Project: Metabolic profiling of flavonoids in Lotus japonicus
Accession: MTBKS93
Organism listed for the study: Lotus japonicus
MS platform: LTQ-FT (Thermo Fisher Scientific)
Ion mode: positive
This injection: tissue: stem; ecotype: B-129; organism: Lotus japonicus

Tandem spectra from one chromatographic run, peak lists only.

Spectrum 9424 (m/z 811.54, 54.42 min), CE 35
mz,intensity
438.16,45
666.29,96
680.01,213
680.77,243
722.79,95
728.19,34
736.73,999
738.04,40
788.15,139
789.16,34
793.62,55

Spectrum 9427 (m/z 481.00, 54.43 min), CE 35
mz,intensity
438.06,50
439.06,118
440.02,999
440.99,181
456.62,38
457.54,165

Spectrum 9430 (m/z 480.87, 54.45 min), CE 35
mz,intensity
437.95,433
438.96,118
439.98,999
441.07,161
455.61,79
457.54,137

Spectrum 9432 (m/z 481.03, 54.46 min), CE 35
mz,intensity
439.22,211
440.00,999
441.10,171
456.59,49
457.53,191

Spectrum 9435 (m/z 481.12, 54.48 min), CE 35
mz,intensity
439.03,122
440.00,999
440.98,160
456.73,37
457.53,145

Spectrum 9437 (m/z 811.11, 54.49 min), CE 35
mz,intensity
308.19,33
437.99,79
666.01,89
667.01,53
679.77,226
680.49,286
722.74,112
728.10,43
736.58,999
737.51,221
787.81,110
788.51,101
793.13,36
801.98,58

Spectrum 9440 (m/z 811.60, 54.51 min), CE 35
mz,intensity
308.25,35
438.05,64
456.15,33
666.13,173
680.08,613
681.01,133
722.55,200
736.41,999
737.05,539
738.00,85
780.73,39
788.04,302
789.11,64
793.15,139
793.86,44
794.68,31
801.74,193
802.56,46

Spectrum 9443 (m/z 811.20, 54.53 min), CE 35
mz,intensity
437.97,86
665.78,59
666.54,60
680.06,396
680.98,82
722.61,117
736.57,999
737.50,166
787.79,68
788.56,96
793.25,53
801.79,68

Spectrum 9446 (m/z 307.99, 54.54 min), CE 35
mz,intensity
175.09,109
180.06,40
201.96,350
203.15,32
208.08,89
209.13,116
238.01,38
244.09,893
245.08,306
265.95,688
267.02,111
279.98,999
281.12,119

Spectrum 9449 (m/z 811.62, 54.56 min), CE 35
mz,intensity
308.41,36
438.08,111
439.16,34
456.14,47
666.07,192
680.06,695
680.97,161
722.68,155
723.65,64
728.09,72
736.36,997
737.00,999
737.89,151
788.16,283
789.07,54
793.69,75
801.80,253
802.46,43

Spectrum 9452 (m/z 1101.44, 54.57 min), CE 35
mz,intensity
339.27,53
485.31,117
486.30,108
504.31,36
607.30,90
632.38,53
647.29,199
648.34,68
665.27,999
666.37,248
745.34,49
834.18,61
859.35,58
891.52,49
892.35,151
970.43,31
988.41,33
1043.34,375
1044.41,56
1083.54,248
1084.56,97

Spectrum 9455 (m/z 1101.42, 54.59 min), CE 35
mz,intensity
339.15,61
391.20,44
485.30,141
486.30,113
514.39,33
598.42,54
607.31,153
632.20,42
647.24,182
648.31,38
665.31,999
666.33,404
745.19,39
834.28,70
874.14,40
892.21,245
893.30,85
988.66,41
1043.43,318
1044.42,170
1083.45,175
1084.64,112

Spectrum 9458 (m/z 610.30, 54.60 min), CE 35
mz,intensity
195.04,137
196.13,33
236.20,87
365.19,134
366.21,36
368.30,75
369.32,39
397.18,999
398.22,275
399.31,36
434.33,31
436.24,124
448.19,929
449.21,230
450.32,49
577.27,239
578.24,86
592.37,35

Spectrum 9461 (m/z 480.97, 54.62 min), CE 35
mz,intensity
438.10,516
439.35,195
440.06,999
441.02,130
455.60,78
456.75,31
457.54,132

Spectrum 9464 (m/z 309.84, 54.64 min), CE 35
mz,intensity
175.04,106
177.08,71
180.20,74
202.08,326
203.12,58
204.01,263
208.11,132
209.09,177
210.21,51
211.24,81
244.02,999
245.06,350
246.05,748
247.16,197
265.96,239
267.13,120
267.96,652
268.96,70
280.03,608
281.06,152
282.05,992
283.10,143

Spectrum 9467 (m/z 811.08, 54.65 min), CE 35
mz,intensity
666.01,50
666.74,58
680.12,257
680.79,211
722.79,95
728.24,38
736.77,999
737.99,31
788.17,132
789.09,30
793.30,56

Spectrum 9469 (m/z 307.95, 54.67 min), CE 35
mz,intensity
175.08,115
180.05,39
201.99,323
202.97,30
208.03,80
209.10,125
238.09,42
244.09,999
245.09,279
265.94,732
267.00,93
279.97,983
280.97,105

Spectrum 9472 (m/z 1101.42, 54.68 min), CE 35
mz,intensity
339.26,59
391.23,32
485.33,97
486.22,76
504.22,43
514.33,52
536.16,42
607.35,93
632.29,45
647.26,260
648.45,51
665.23,999
666.20,270
834.45,54
859.44,45
891.42,46
892.34,133
893.47,34
1043.35,372
1044.39,79
1083.47,192
1084.60,94

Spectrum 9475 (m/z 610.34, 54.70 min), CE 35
mz,intensity
195.16,116
236.13,66
365.27,123
366.25,60
368.26,121
369.23,48
397.29,999
398.23,221
399.37,51
436.13,136
448.23,954
449.21,258
450.23,49
577.29,231
578.36,82
592.34,37

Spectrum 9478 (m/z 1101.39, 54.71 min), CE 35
mz,intensity
339.28,56
485.29,132
486.24,84
504.31,34
598.35,32
607.28,83
632.32,34
647.32,222
665.29,999
666.25,54
745.34,38
834.31,45
859.33,41
891.39,43
892.37,133
988.40,32
1043.33,361
1083.49,232
1084.65,57

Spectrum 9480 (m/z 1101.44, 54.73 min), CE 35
mz,intensity
339.36,42
485.55,113
486.30,97
514.24,76
600.63,66
607.27,154
632.44,57
647.27,196
665.29,999
666.31,378
834.18,142
841.95,52
891.32,64
892.26,224
930.40,38
971.42,114
988.68,67
1043.47,278
1044.32,98
1083.58,354
1084.42,151
1085.03,42

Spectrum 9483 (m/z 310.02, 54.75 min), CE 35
mz,intensity
174.99,42
177.01,71
202.02,129
203.03,43
204.03,221
208.07,63
209.08,95
210.15,44
211.13,42
239.93,39
244.04,380
245.02,193
246.02,606
247.07,171
267.23,110
267.99,549
269.06,53
280.06,43
281.07,127
282.03,999
283.02,121

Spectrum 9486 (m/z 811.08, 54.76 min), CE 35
mz,intensity
308.21,43
421.23,33
438.05,128
456.19,51
666.06,186
667.13,46
671.53,44
679.77,481
680.53,475
681.50,63
722.58,233
727.91,105
736.32,999
736.94,805
737.59,304
738.45,39
788.02,342
788.86,52
789.65,45
793.13,128
793.98,114
801.70,113

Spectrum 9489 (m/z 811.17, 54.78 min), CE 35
mz,intensity
308.32,35
438.10,131
456.02,71
538.37,39
555.28,42
666.00,183
667.09,67
680.06,656
680.89,139
681.50,93
722.65,173
723.50,32
727.81,105
728.66,43
736.39,999
737.03,974
738.07,94
788.10,265
788.87,118
792.66,39
793.66,96
801.77,130

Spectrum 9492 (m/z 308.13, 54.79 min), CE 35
mz,intensity
175.00,96
180.09,38
202.02,311
208.14,84
209.14,116
238.03,31
244.05,932
245.05,258
265.91,602
266.89,62
280.06,999
281.06,99

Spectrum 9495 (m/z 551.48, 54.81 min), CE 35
mz,intensity
185.16,48
210.22,148
211.21,86
243.19,52
324.27,999
325.27,150
389.90,88
412.33,38
437.47,53
438.38,226
470.28,33
485.77,41
486.45,31
494.98,352
500.53,39
542.41,80

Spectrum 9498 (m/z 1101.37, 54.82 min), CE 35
mz,intensity
339.12,47
485.36,111
486.25,115
536.29,58
607.41,171
608.54,70
632.25,67
647.30,168
648.28,53
665.28,999
666.27,302
745.49,43
834.42,45
841.43,35
859.19,64
892.19,180
893.40,49
1043.40,499
1044.51,76
1083.69,196
1084.63,164

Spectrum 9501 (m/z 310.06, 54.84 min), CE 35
mz,intensity
175.06,41
177.11,70
180.04,31
197.17,36
201.90,128
203.08,34
204.05,247
208.06,60
209.14,115
210.18,47
211.04,56
239.95,48
244.00,348
245.07,249
246.05,746
247.18,156
266.93,90
267.96,663
269.01,74
281.14,223
282.01,999
282.95,159

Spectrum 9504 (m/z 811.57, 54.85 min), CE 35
mz,intensity
438.08,101
666.05,106
680.12,410
681.10,101
722.56,122
723.73,32
736.62,999
737.53,214
788.12,219
788.99,42
793.26,60
801.80,100

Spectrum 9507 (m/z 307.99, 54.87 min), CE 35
mz,intensity
175.04,105
201.99,286
208.12,115
209.19,97
216.03,42
244.01,995
245.12,239
265.93,687
266.89,110
280.01,999
281.02,141
